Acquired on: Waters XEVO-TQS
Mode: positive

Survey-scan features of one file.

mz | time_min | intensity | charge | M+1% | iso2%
288.163 | 6.53 | 4.1e6 | - | - | -
287.971 | 6.53 | 3.9e6 | - | - | -
330.790 | 6.53 | 3.7e6 | - | - | -
402.796 | 6.53 | 3.6e6 | - | - | -
274.978 | 6.53 | 3.6e6 | - | - | -
329.894 | 6.53 | 3.6e6 | - | - | -
287.779 | 6.53 | 3.4e6 | - | - | -
457.137 | 6.53 | 3.0e6 | - | - | -
429.422 | 6.53 | 2.9e6 | - | - | -
407.789 | 6.53 | 2.9e6 | - | - | -
430.831 | 6.53 | 2.6e6 | - | - | -
303.204 | 6.53 | 2.5e6 | - | - | -
346.792 | 6.53 | 2.3e6 | - | - | -
223.902 | 6.53 | 2.3e6 | - | - | -
456.817 | 6.58 | 4.6e6 | - | - | -
330.086 | 6.58 | 3.9e6 | - | - | -
346.216 | 6.58 | 3.8e6 | - | - | -
385.451 | 6.58 | 3.3e6 | - | - | -
349.608 | 6.58 | 3.3e6 | - | - | -
286.627 | 6.58 | 3.2e6 | - | - | -
343.848 | 6.58 | 3.1e6 | - | - | -
360.553 | 6.58 | 3.0e6 | - | - | -
360.745 | 6.58 | 2.8e6 | - | - | -
291.043 | 6.58 | 2.7e6 | - | - | -
527.798 | 6.58 | 2.2e6 | - | - | -
314.725 | 6.63 | 3.9e6 | - | - | -
274.594 | 6.63 | 2.9e6 | - | - | -
315.109 | 6.63 | 2.8e6 | - | - | -
361.065 | 6.63 | 2.8e6 | - | - | -
360.681 | 6.63 | 2.4e6 | - | - | -
190.875 | 6.63 | 2.4e6 | - | - | -
457.073 | 6.69 | 4.5e6 | - | - | -
359.593 | 6.69 | 3.9e6 | - | - | -
303.140 | 6.69 | 3.7e6 | - | - | -
360.617 | 6.69 | 2.9e6 | - | - | -
432.111 | 6.69 | 2.9e6 | - | - | -
372.778 | 6.69 | 2.8e6 | - | - | -
386.347 | 6.69 | 2.5e6 | - | - | -
349.864 | 6.69 | 2.5e6 | - | - | -
330.598 | 6.69 | 2.5e6 | - | - | -
361.129 | 6.69 | 2.4e6 | - | - | -
288.931 | 6.74 | 5.9e6 | - | - | -
329.958 | 6.74 | 4.0e6 | - | - | -
334.311 | 6.74 | 3.8e6 | - | - | -
286.947 | 6.74 | 3.6e6 | - | - | -
305.060 | 6.74 | 3.5e6 | - | - | -
402.924 | 6.74 | 3.3e6 | - | - | -
301.860 | 6.74 | 3.3e6 | - | - | -
329.638 | 6.74 | 3.0e6 | - | - | -
456.881 | 6.74 | 2.9e6 | - | - | -
264.801 | 6.74 | 2.9e6 | - | - | -
446.256 | 6.74 | 2.5e6 | - | - | -
287.011 | 6.79 | 3.9e6 | - | - | -
280.738 | 6.79 | 3.7e6 | - | - | -
287.651 | 6.79 | 3.7e6 | - | - | -
500.660 | 6.79 | 3.6e6 | - | - | -
386.923 | 6.79 | 3.4e6 | - | - | -
286.563 | 6.79 | 3.3e6 | - | - | -
280.866 | 6.79 | 3.3e6 | - | - | -
286.819 | 6.79 | 3.3e6 | - | - | -
346.280 | 6.79 | 3.2e6 | - | - | -
349.928 | 6.79 | 3.2e6 | - | - | -
344.808 | 6.79 | 3.0e6 | - | - | -
528.054 | 6.79 | 3.0e6 | - | - | -
430.766 | 6.79 | 3.0e6 | - | - | -
280.610 | 6.79 | 2.9e6 | - | - | -
344.936 | 6.79 | 2.7e6 | - | - | -
117.525 | 6.79 | 2.7e6 | - | - | -
280.995 | 6.79 | 2.5e6 | - | - | -
421.486 | 6.79 | 2.3e6 | - | - | -
117.589 | 6.84 | 6.2e6 | - | - | -
148.760 | 6.84 | 4.1e6 | - | - | -
500.788 | 6.84 | 4.0e6 | - | - | -
315.045 | 6.84 | 3.6e6 | - | - | -
403.180 | 6.84 | 3.6e6 | - | - | -
281.058 | 6.84 | 3.4e6 | - | - | -
264.865 | 6.84 | 3.0e6 | - | - | -
386.859 | 6.84 | 3.0e6 | - | - | -
431.919 | 6.84 | 2.9e6 | - | - | -
278.882 | 6.84 | 2.6e6 | - | - | -
402.540 | 6.84 | 2.5e6 | - | - | -
456.753 | 6.90 | 4.1e6 | - | - | -
302.052 | 6.90 | 4.0e6 | - | - | -
407.917 | 6.90 | 3.7e6 | - | - | -
260.769 | 6.95 | 4.1e6 | - | - | -
289.187 | 6.95 | 4.0e6 | - | - | -
403.052 | 6.95 | 3.7e6 | - | - | -
330.727 | 6.95 | 3.2e6 | - | - | -
431.855 | 6.95 | 3.1e6 | - | - | -
363.817 | 6.95 | 2.9e6 | - | - | -
304.996 | 6.95 | 2.6e6 | - | - | -
305.124 | 6.95 | 2.6e6 | - | - | -
350.696 | 6.95 | 2.6e6 | - | - | -
472.626 | 6.95 | 2.4e6 | - | - | -
286.883 | 7.00 | 4.1e6 | - | - | -
302.820 | 7.00 | 4.1e6 | - | - | -
500.980 | 7.00 | 3.5e6 | - | - | -
330.022 | 7.00 | 3.4e6 | - | - | -
314.789 | 7.00 | 3.3e6 | - | - | -
288.483 | 7.00 | 3.0e6 | - | - | -
456.625 | 7.00 | 3.0e6 | - | - | -
422.958 | 7.00 | 2.8e6 | - | - | -
265.121 | 7.00 | 2.5e6 | - | - | -
279.074 | 7.00 | 2.5e6 | - | - | -
288.035 | 7.06 | 4.1e6 | - | - | -
302.116 | 7.06 | 3.5e6 | - | - | -
351.144 | 7.06 | 3.4e6 | - | - | -
386.283 | 7.06 | 3.4e6 | - | - | -
280.674 | 7.06 | 3.2e6 | - | - | -
303.076 | 7.06 | 3.0e6 | - | - | -
473.010 | 7.06 | 2.9e6 | - | - | -
315.941 | 7.06 | 2.0e6 | - | - | -
274.914 | 7.11 | 3.3e6 | - | - | -
350.888 | 7.11 | 3.0e6 | - | - | -
432.047 | 7.11 | 2.7e6 | - | - | -
431.086 | 7.11 | 2.6e6 | - | - | -
401.452 | 7.11 | 2.6e6 | - | - | -
386.731 | 7.11 | 2.5e6 | - | - | -
431.023 | 7.11 | 2.5e6 | - | - | -
527.990 | 7.11 | 2.4e6 | - | - | -
472.882 | 7.11 | 2.2e6 | - | - | -
264.609 | 7.11 | 2.0e6 | - | - | -
422.382 | 7.16 | 3.5e6 | - | - | -
430.638 | 7.16 | 3.3e6 | - | - | -
336.743 | 7.16 | 3.2e6 | - | - | -
265.057 | 7.16 | 3.2e6 | - | - | -
431.791 | 7.16 | 3.0e6 | - | - | -
263.201 | 7.16 | 2.9e6 | - | - | -
262.497 | 7.16 | 2.8e6 | - | - | -
473.074 | 7.16 | 2.5e6 | - | - | -
265.185 | 7.16 | 2.5e6 | - | - | -
329.574 | 7.16 | 2.3e6 | - | - | -
260.961 | 7.21 | 4.1e6 | - | - | -
286.691 | 7.21 | 3.7e6 | - | - | -
345.064 | 7.21 | 3.6e6 | - | - | -
262.753 | 7.21 | 3.4e6 | - | - | -
402.668 | 7.21 | 2.4e6 | - | - | -
276.898 | 7.21 | 2.4e6 | - | - | -
429.422 | 7.21 | 2.4e6 | - | - | -
349.864 | 7.21 | 2.4e6 | - | - | -
262.817 | 7.27 | 4.7e6 | - | - | -
262.625 | 7.27 | 3.8e6 | - | - | -
261.153 | 7.27 | 3.7e6 | - | - | -
314.597 | 7.27 | 2.5e6 | - | - | -
119.830 | 7.27 | 2.5e6 | - | - | -
430.318 | 7.32 | 4.7e6 | - | - | -
261.217 | 7.32 | 3.1e6 | - | - | -
432.175 | 7.32 | 3.0e6 | - | - | -
287.203 | 7.32 | 3.0e6 | - | - | -
430.831 | 7.32 | 2.6e6 | - | - | -
277.794 | 7.32 | 2.4e6 | - | - | -
500.532 | 7.32 | 2.3e6 | - | - | -
360.937 | 7.37 | 3.9e6 | - | - | -
301.988 | 7.37 | 3.5e6 | - | - | -
274.978 | 7.37 | 3.4e6 | - | - | -
287.587 | 7.37 | 3.3e6 | - | - | -
457.137 | 7.37 | 3.0e6 | - | - | -
456.689 | 7.37 | 2.7e6 | - | - | -
372.842 | 7.37 | 2.6e6 | - | - | -
386.347 | 7.37 | 2.5e6 | - | - | -
280.610 | 7.37 | 2.3e6 | - | - | -
386.859 | 7.37 | 2.2e6 | - | - | -
227.998 | 7.37 | 2.2e6 | - | - | -
527.862 | 7.42 | 3.6e6 | - | - | -
387.051 | 7.42 | 3.3e6 | - | - | -
329.830 | 7.42 | 3.2e6 | - | - | -
431.727 | 7.42 | 3.2e6 | - | - | -
302.564 | 7.42 | 2.8e6 | - | - | -
331.623 | 7.42 | 2.8e6 | - | - | -
527.670 | 7.42 | 2.8e6 | - | - | -
403.116 | 7.42 | 2.7e6 | - | - | -
501.236 | 7.42 | 2.5e6 | - | - | -
407.789 | 7.42 | 2.4e6 | - | - | -
500.852 | 7.48 | 3.9e6 | - | - | -
260.833 | 7.48 | 3.8e6 | - | - | -
316.005 | 7.48 | 3.5e6 | - | - | -
318.822 | 7.48 | 2.5e6 | - | - | -
309.925 | 7.48 | 2.3e6 | - | - | -
343.911 | 7.48 | 2.2e6 | - | - | -
387.115 | 7.48 | 2.1e6 | - | - | -
422.830 | 7.53 | 3.1e6 | - | - | -
329.702 | 7.53 | 3.0e6 | - | - | -
345.512 | 7.53 | 2.9e6 | - | - | -
166.745 | 7.53 | 2.7e6 | - | - | -
402.988 | 7.53 | 2.5e6 | - | - | -
301.668 | 7.53 | 2.4e6 | - | - | -
276.962 | 7.53 | 2.3e6 | - | - | -
286.563 | 7.53 | 2.3e6 | - | - | -
359.529 | 7.58 | 3.6e6 | - | - | -
359.465 | 7.58 | 3.6e6 | - | - | -
262.561 | 7.58 | 3.3e6 | - | - | -
280.930 | 7.58 | 3.0e6 | - | - | -
274.722 | 7.58 | 2.6e6 | - | - | -
278.882 | 7.58 | 2.6e6 | - | - | -
226.014 | 7.58 | 2.1e6 | - | - | -
394.540 | 7.64 | 3.5e6 | - | - | -
361.001 | 7.64 | 3.4e6 | - | - | -
278.050 | 7.64 | 2.8e6 | - | - | -
351.080 | 7.64 | 2.5e6 | - | - | -
315.813 | 7.64 | 2.1e6 | - | - | -
316.069 | 7.64 | 2.0e6 | - | - | -
303.012 | 7.69 | 3.9e6 | - | - | -
286.755 | 7.69 | 3.9e6 | - | - | -
260.897 | 7.69 | 3.6e6 | - | - | -
288.163 | 7.69 | 3.5e6 | - | - | -
349.736 | 7.69 | 3.4e6 | - | - | -
302.116 | 7.69 | 2.9e6 | - | - | -
264.737 | 7.69 | 2.8e6 | - | - | -
291.043 | 7.69 | 2.7e6 | - | - | -
301.924 | 7.69 | 2.5e6 | - | - | -
277.090 | 7.69 | 1.9e6 | - | - | -
349.864 | 7.74 | 3.7e6 | - | - | -
408.045 | 7.74 | 3.6e6 | - | - | -
264.801 | 7.74 | 3.4e6 | - | - | -
264.929 | 7.74 | 2.9e6 | - | - | -
304.036 | 7.74 | 2.6e6 | - | - | -
331.110 | 7.74 | 2.4e6 | - | - | -
349.800 | 7.74 | 2.4e6 | - | - | -
456.561 | 7.74 | 2.2e6 | - | - | -
423.086 | 7.74 | 2.1e6 | - | - | -
262.689 | 7.79 | 3.5e6 | - | - | -
277.026 | 7.79 | 3.4e6 | - | - | -
350.952 | 7.79 | 3.4e6 | - | - | -
302.692 | 7.79 | 3.3e6 | - | - | -
120.022 | 7.79 | 3.2e6 | - | - | -
402.220 | 7.79 | 2.8e6 | - | - | -
302.628 | 7.79 | 2.6e6 | - | - | -
281.058 | 7.79 | 2.5e6 | - | - | -
386.987 | 7.79 | 2.4e6 | - | - | -
445.872 | 7.79 | 2.4e6 | - | - | -
375.274 | 7.79 | 2.3e6 | - | - | -
290.787 | 7.79 | 2.3e6 | - | - | -
407.725 | 7.85 | 4.0e6 | - | - | -
430.382 | 7.85 | 3.3e6 | - | - | -
330.214 | 7.85 | 3.2e6 | - | - | -
276.834 | 7.85 | 2.9e6 | - | - | -
344.936 | 7.85 | 2.5e6 | - | - | -
315.237 | 7.85 | 2.4e6 | - | - | -
446.192 | 7.85 | 2.3e6 | - | - | -
344.808 | 7.85 | 2.3e6 | - | - | -
360.553 | 7.85 | 2.2e6 | - | - | -
290.851 | 7.90 | 2.9e6 | - | - | -
330.662 | 7.90 | 2.6e6 | - | - | -
304.868 | 7.95 | 3.5e6 | - | - | -
403.116 | 7.95 | 2.8e6 | - | - | -
527.990 | 7.95 | 2.5e6 | - | - | -
280.674 | 7.95 | 2.5e6 | - | - | -
311.717 | 8.00 | 3.3e6 | - | - | -
330.022 | 8.00 | 3.0e6 | - | - | -
301.860 | 8.00 | 2.8e6 | - | - | -
349.608 | 8.00 | 2.7e6 | - | - | -
290.979 | 8.00 | 2.3e6 | - | - | -
407.661 | 8.00 | 2.3e6 | - | - | -
315.877 | 8.00 | 2.3e6 | - | - | -
330.919 | 8.06 | 3.3e6 | - | - | -
260.577 | 8.06 | 3.0e6 | - | - | -
331.047 | 8.06 | 2.9e6 | - | - | -
291.107 | 8.06 | 2.8e6 | - | - | -
360.873 | 8.06 | 2.7e6 | - | - | -
374.442 | 8.06 | 2.6e6 | - | - | -
332.135 | 8.06 | 2.3e6 | - | - | -
422.446 | 8.06 | 2.0e6 | - | - | -
500.596 | 8.11 | 3.5e6 | - | - | -
500.660 | 8.11 | 3.4e6 | - | - | -
330.854 | 8.11 | 3.3e6 | - | - | -
527.926 | 8.11 | 2.7e6 | - | - | -
288.227 | 8.11 | 2.5e6 | - | - | -
527.734 | 8.11 | 2.5e6 | - | - | -
315.109 | 8.11 | 2.4e6 | - | - | -
314.597 | 8.11 | 2.4e6 | - | - | -
349.672 | 8.11 | 2.3e6 | - | - | -
316.005 | 8.11 | 2.2e6 | - | - | -
345.064 | 8.11 | 2.1e6 | - | - | -
302.500 | 8.11 | 1.8e6 | - | - | -
263.009 | 8.16 | 4.6e6 | - | - | -
302.820 | 8.16 | 2.8e6 | - | - | -
350.056 | 8.16 | 2.6e6 | - | - | -
232.095 | 8.16 | 2.5e6 | - | - | -
402.668 | 8.16 | 2.3e6 | - | - | -
466.033 | 8.16 | 2.2e6 | - | - | -
343.848 | 8.16 | 2.2e6 | - | - | -
432.047 | 8.16 | 2.0e6 | - | - | -
435.119 | 8.16 | 1.7e6 | - | - | -
303.076 | 8.22 | 3.2e6 | - | - | -
231.647 | 8.22 | 2.9e6 | - | - | -
290.915 | 8.22 | 2.8e6 | - | - | -
457.265 | 8.22 | 2.1e6 | - | - | -
336.487 | 8.22 | 1.9e6 | - | - | -
430.958 | 8.27 | 3.1e6 | - | - | -
422.958 | 8.27 | 2.4e6 | - | - | -
493.107 | 8.27 | 2.2e6 | - | - | -
246.880 | 8.27 | 2.1e6 | - | - | -
149.272 | 8.27 | 1.8e6 | - | - | -
238.879 | 8.32 | 2.8e6 | - | - | -
361.129 | 8.32 | 2.4e6 | - | - | -
331.559 | 8.32 | 1.9e6 | - | - | -
238.751 | 8.37 | 3.6e6 | - | - | -
527.670 | 8.37 | 3.1e6 | - | - | -
280.995 | 8.37 | 3.1e6 | - | - | -
303.140 | 8.37 | 2.9e6 | - | - | -
334.375 | 8.37 | 2.6e6 | - | - | -
302.948 | 8.43 | 2.9e6 | - | - | -
280.610 | 8.43 | 2.6e6 | - | - | -
262.497 | 8.43 | 2.6e6 | - | - | -
360.745 | 8.43 | 2.6e6 | - | - | -
401.772 | 8.43 | 2.5e6 | - | - | -
350.120 | 8.43 | 2.4e6 | - | - | -
359.529 | 8.43 | 2.4e6 | - | - | -
331.687 | 8.43 | 2.3e6 | - | - | -
318.758 | 8.43 | 2.2e6 | - | - | -
330.727 | 8.43 | 2.1e6 | - | - | -
344.616 | 8.43 | 1.8e6 | - | - | -
318.950 | 8.48 | 2.9e6 | - | - | -
231.519 | 8.48 | 2.8e6 | - | - | -
445.616 | 8.53 | 2.4e6 | - | - | -
465.969 | 8.53 | 2.3e6 | - | - | -
329.638 | 8.53 | 2.3e6 | - | - | -
350.824 | 8.53 | 2.2e6 | - | - | -
401.580 | 8.53 | 1.9e6 | - | - | -
315.877 | 8.58 | 2.3e6 | - | - | -
288.483 | 8.58 | 2.3e6 | - | - | -
331.815 | 8.58 | 2.1e6 | - | - | -
264.929 | 8.58 | 2.0e6 | - | - | -
430.574 | 8.58 | 1.9e6 | - | - | -
225.822 | 8.58 | 1.9e6 | - | - | -
304.804 | 8.58 | 1.8e6 | - | - | -
261.153 | 8.64 | 2.7e6 | - | - | -
465.777 | 8.64 | 2.7e6 | - | - | -
528.182 | 8.64 | 2.5e6 | - | - | -
528.118 | 8.64 | 2.5e6 | - | - | -
402.028 | 8.64 | 2.4e6 | - | - | -
812.813 | 8.69 | 3.4e6 | - | - | -
290.787 | 8.69 | 3.1e6 | - | - | -
337.255 | 8.69 | 3.0e6 | - | - | -
275.042 | 8.69 | 2.5e6 | - | - | -
429.422 | 8.69 | 1.9e6 | - | - | -
402.860 | 8.74 | 2.3e6 | - | - | -
264.801 | 8.74 | 2.1e6 | - | - | -
500.532 | 8.74 | 2.1e6 | - | - | -
301.604 | 8.80 | 3.1e6 | - | - | -
232.159 | 8.80 | 2.3e6 | - | - | -
456.561 | 8.80 | 2.1e6 | - | - | -
265.121 | 8.80 | 1.9e6 | - | - | -
598.716 | 8.85 | 4.8e6 | - | - | -
331.943 | 8.85 | 2.9e6 | - | - | -
239.071 | 8.85 | 2.9e6 | - | - | -
401.900 | 8.85 | 2.3e6 | - | - | -
527.606 | 8.85 | 2.2e6 | - | - | -
304.036 | 8.85 | 2.2e6 | - | - | -
232.223 | 8.85 | 2.1e6 | - | - | -
302.756 | 8.85 | 2.0e6 | - | - | -
527.798 | 8.90 | 2.8e6 | - | - | -
369.834 | 8.90 | 2.2e6 | - | - | -
225.950 | 8.90 | 2.0e6 | - | - | -
304.932 | 8.90 | 2.0e6 | - | - | -
446.192 | 8.95 | 2.3e6 | - | - | -
350.184 | 8.95 | 1.8e6 | - | - | -
231.583 | 9.01 | 3.0e6 | - | - | -
231.647 | 9.01 | 2.9e6 | - | - | -
261.217 | 9.01 | 2.5e6 | - | - | -
263.265 | 9.01 | 2.4e6 | - | - | -
231.903 | 9.06 | 3.4e6 | - | - | -
287.907 | 9.06 | 3.0e6 | - | - | -
385.515 | 9.06 | 2.9e6 | - | - | -
238.943 | 9.06 | 2.8e6 | - | - | -
527.542 | 9.06 | 2.2e6 | - | - | -
247.072 | 9.06 | 2.2e6 | - | - | -
119.702 | 9.06 | 1.8e6 | - | - | -
312.293 | 9.11 | 2.5e6 | - | - | -
364.009 | 9.11 | 2.4e6 | - | - | -
402.732 | 9.11 | 1.8e6 | - | - | -
275.106 | 9.11 | 1.6e6 | - | - | -
401.772 | 9.16 | 2.8e6 | - | - | -
527.862 | 9.16 | 2.6e6 | - | - | -
456.689 | 9.16 | 2.4e6 | - | - | -
264.993 | 9.16 | 2.4e6 | - | - | -
401.900 | 9.16 | 2.3e6 | - | - | -
349.736 | 9.16 | 2.3e6 | - | - | -
572.026 | 9.16 | 2.2e6 | - | - | -
456.625 | 9.16 | 1.9e6 | - | - | -
149.272 | 9.22 | 3.0e6 | - | - | -
345.000 | 9.22 | 2.8e6 | - | - | -
231.455 | 9.22 | 2.6e6 | - | - | -
264.929 | 9.22 | 2.3e6 | - | - | -
374.442 | 9.22 | 2.1e6 | - | - | -
119.894 | 9.27 | 2.8e6 | - | - | -
446.064 | 9.27 | 2.5e6 | - | - | -
302.692 | 9.27 | 2.5e6 | - | - | -
291.043 | 9.27 | 2.4e6 | - | - | -
492.915 | 9.27 | 2.3e6 | - | - | -
301.924 | 9.27 | 2.3e6 | - | - | -
360.937 | 9.27 | 2.2e6 | - | - | -
360.809 | 9.27 | 2.2e6 | - | - | -
360.105 | 9.32 | 3.0e6 | - | - | -
247.008 | 9.32 | 2.3e6 | - | - | -
274.658 | 9.32 | 2.3e6 | - | - | -
430.382 | 9.32 | 2.3e6 | - | - | -
329.958 | 9.32 | 2.3e6 | - | - | -
360.873 | 9.32 | 2.2e6 | - | - | -
332.135 | 9.32 | 1.7e6 | - | - | -
